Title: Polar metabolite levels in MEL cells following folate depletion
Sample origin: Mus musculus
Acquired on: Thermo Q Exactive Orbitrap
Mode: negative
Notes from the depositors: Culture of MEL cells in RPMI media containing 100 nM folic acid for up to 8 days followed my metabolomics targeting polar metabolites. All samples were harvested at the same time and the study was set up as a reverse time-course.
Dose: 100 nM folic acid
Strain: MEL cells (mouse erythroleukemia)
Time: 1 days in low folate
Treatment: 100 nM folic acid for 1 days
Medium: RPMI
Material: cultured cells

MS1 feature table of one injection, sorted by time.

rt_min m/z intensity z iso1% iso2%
2.87 874.680 2.4e4 - - -
2.87 176.029 2.4e4 - - -
2.89 141.020 4.3e4 - - -
2.89 174.041 2.8e4 - - -
2.89 95.986 2.7e4 - - -
2.89 229.145 2.2e4 - - -
2.92 177.093 2.4e4 - - -
2.94 764.526 6.6e4 - - -
2.94 157.051 6.5e4 - - -
2.94 356.173 5.5e4 - - -
2.94 126.002 4.8e4 - - -
2.97 188.987 5.7e4 - - -
2.97 180.016 3.9e4 - - -
2.97 263.129 3.6e4 - - -
2.97 112.004 3.2e4 - - -
2.97 96.009 2.6e4 - - -
2.99 273.092 8.5e4 - - -
2.99 128.018 3.7e4 - - -
2.99 132.049 3.4e4 - - -
2.99 141.938 2.7e4 - - -
3.01 190.055 4.8e5 1 11 5
3.01 158.083 1.1e5 - - -
3.01 185.040 9.3e4 - - -
3.01 220.084 2.4e4 - - -
3.04 99.045 3.4e4 - - -
3.04 108.996 2.7e4 - - -
3.04 172.041 2.6e4 - - -
3.04 297.172 2.3e4 - - -
3.04 243.161 2.3e4 - - -
3.06 125.036 8.2e4 - - -
3.06 149.028 5.7e4 - - -
3.06 157.015 2.9e4 - - -
3.09 170.997 7.7e4 - - -
3.09 448.214 3.2e4 - - -
3.09 257.079 3.2e4 - - -
3.09 313.130 3.1e4 - - -
3.09 227.166 2.6e4 - - -
3.09 217.109 2.4e4 - - -
3.11 98.949 9.8e4 - - -
3.11 764.526 5.8e4 - - -
3.11 292.047 4.6e4 - - -
3.11 100.946 4.2e4 - - -
3.11 235.109 4.0e4 - - -
3.11 215.104 3.8e4 - - -
3.11 133.992 3.6e4 - - -
3.11 105.056 3.0e4 - - -
3.11 235.954 2.9e4 - - -
3.11 118.927 2.3e4 - - -
3.14 131.035 1.4e5 - - -
3.14 85.066 4.7e4 - - -
3.16 128.036 4.6e5 - - -
3.16 161.046 4.5e5 1 7 -
3.16 173.046 3.7e4 - - -
3.16 142.958 3.1e4 - - -
3.16 165.997 2.9e4 - - -
3.16 153.031 2.9e4 - - -
3.18 162.903 6.5e4 - - -
3.18 121.025 3.9e4 - - -
3.18 141.056 2.9e4 - - -
3.18 130.059 2.8e4 - - -
3.21 186.114 6.9e4 - - -
3.21 164.900 4.2e4 - - -
3.21 201.125 4.2e4 - - -
3.21 111.938 3.6e4 - - -
3.21 185.112 3.0e4 - - -
3.21 145.984 3.0e4 - - -
3.21 139.052 2.7e4 - - -
3.23 127.030 4.1e5 - - -
3.23 176.021 1.7e5 2 14 -
3.23 375.032 9.0e4 - - -
3.23 154.015 4.6e4 - - -
3.23 152.535 3.9e4 - - -
3.23 379.053 3.6e4 - - -
3.23 317.115 3.0e4 - - -
3.23 197.083 2.9e4 - - -
3.23 79.957 2.4e4 - - -
3.26 205.036 4.4e5 - - -
3.26 232.925 3.8e5 - - -
3.26 194.906 2.8e5 - - -
3.26 310.903 1.2e5 - - -
3.26 370.870 9.5e4 - - -
3.26 179.057 3.2e4 - - -
3.26 215.039 3.1e4 - - -
3.26 136.052 2.6e4 - - -
3.26 765.520 2.5e4 - - -
3.26 251.114 2.3e4 - - -
3.31 176.039 3.7e5 1 8 5
3.31 130.015 1.6e5 - - -
3.31 146.028 5.1e4 - - -
3.31 308.297 2.8e4 - - -
3.33 182.989 3.7e4 - - -
3.33 204.089 3.7e4 - - -
3.33 206.039 3.5e4 - - -
3.33 309.281 3.0e4 - - -
3.33 155.047 2.9e4 - - -
3.33 470.256 2.6e4 - - -
3.33 142.999 2.6e4 - - -
3.33 227.105 2.5e4 - - -
3.33 96.009 2.4e4 - - -
3.36 128.036 4.2e5 - - -
3.36 87.045 3.1e5 - - -
3.36 206.950 4.2e4 - - -
3.36 229.039 3.7e4 - - -
3.36 174.013 3.4e4 - - -
3.36 174.023 2.5e4 - - -
3.38 257.031 1.4e5 - - -
3.38 215.013 3.9e4 - - -
3.38 125.901 3.7e4 - - -
3.38 156.952 3.2e4 - - -
3.38 321.114 2.7e4 - - -
3.38 268.237 2.6e4 - - -
3.38 241.182 2.3e4 - - -
3.41 117.056 2.9e5 - - -
3.41 152.987 4.5e4 - - -
3.41 100.012 2.7e4 - - -
3.41 251.129 2.4e4 - - -
3.43 130.932 9.1e4 - - -
3.43 238.073 5.4e4 - - -
3.43 132.930 4.9e4 - - -
3.43 162.013 4.0e4 - - -
3.43 220.147 3.6e4 - - -
3.45 126.056 3.2e4 - - -
3.45 168.031 2.8e4 - - -
3.45 235.135 2.6e4 - - -
3.48 232.925 4.6e5 - - -
3.48 135.030 3.5e5 - - -
3.48 194.940 1.6e5 - - -
3.48 106.041 1.5e5 - - -
3.48 163.063 1.3e5 - - -
3.48 109.041 9.8e4 - - -
3.48 392.121 6.9e4 - - -
3.48 189.078 5.2e4 - - -
3.48 175.062 5.1e4 - - -
3.48 169.000 3.8e4 - - -
3.48 172.063 3.4e4 - - -
3.48 118.023 3.2e4 - - -
3.48 124.052 2.9e4 - - -
3.48 279.125 2.9e4 - - -
3.48 179.072 2.6e4 - - -
3.48 192.104 2.5e4 - - -
3.48 226.109 2.3e4 - - -
3.50 220.029 1.2e5 - - -
3.50 183.067 4.4e4 - - -
3.50 124.992 3.5e4 - - -
3.50 136.943 2.7e4 - - -
3.50 342.168 2.6e4 - - -
3.53 113.025 5.1e4 - - -
3.53 276.019 2.9e4 - - -
3.55 145.051 1.3e5 - - -
3.55 144.067 3.8e4 - - -
3.55 153.067 3.6e4 - - -
3.55 154.037 2.8e4 - - -
3.55 267.091 2.5e4 - - -
3.55 83.025 2.4e4 - - -
3.58 137.941 5.0e5 - - -
3.58 135.971 3.8e5 - - -
3.58 281.090 8.9e4 - - -
3.58 208.066 3.3e4 - - -
3.58 260.929 3.3e4 - - -
3.58 200.942 3.0e4 - - -
3.58 118.051 2.3e4 - - -
3.58 280.237 2.3e4 - - -
3.60 128.036 4.5e5 - - -
3.60 290.064 1.4e5 - - -
3.60 147.067 1.1e5 - - -
3.60 174.017 7.4e4 - - -
3.60 231.136 5.2e4 - - -
3.60 123.057 5.1e4 - - -
3.60 237.150 2.8e4 - - -
3.60 160.062 2.8e4 - - -
3.60 765.533 2.5e4 - - -
3.63 98.025 2.7e5 - - -
3.63 255.089 1.8e5 1 19 -
3.63 244.906 6.7e4 - - -
3.63 135.057 3.4e4 - - -
3.63 255.124 3.2e4 - - -
3.63 78.967 3.1e4 - - -
3.63 212.166 3.1e4 - - -
3.63 252.074 3.1e4 - - -
3.63 277.120 2.9e4 - - -
3.63 227.166 2.5e4 - - -
3.65 137.036 1.6e5 - - -
3.65 138.056 5.7e4 - - -
3.65 204.034 5.5e4 - - -
3.65 212.021 3.9e4 - - -
3.65 336.871 2.6e4 - - -
3.65 311.051 2.4e4 - - -
3.67 188.940 2.2e5 - - -
3.67 227.068 1.4e5 - - -
3.67 263.045 7.5e4 - - -
3.67 249.050 5.0e4 - - -
3.67 125.900 4.1e4 - - -
3.67 190.049 4.0e4 - - -
3.67 275.169 3.6e4 - - -
3.67 250.146 3.3e4 - - -
3.67 203.020 3.2e4 - - -
3.67 137.967 2.5e4 - - -
3.67 174.078 2.4e4 - - -
3.67 143.916 2.3e4 - - -
3.70 150.056 1.0e5 - - -
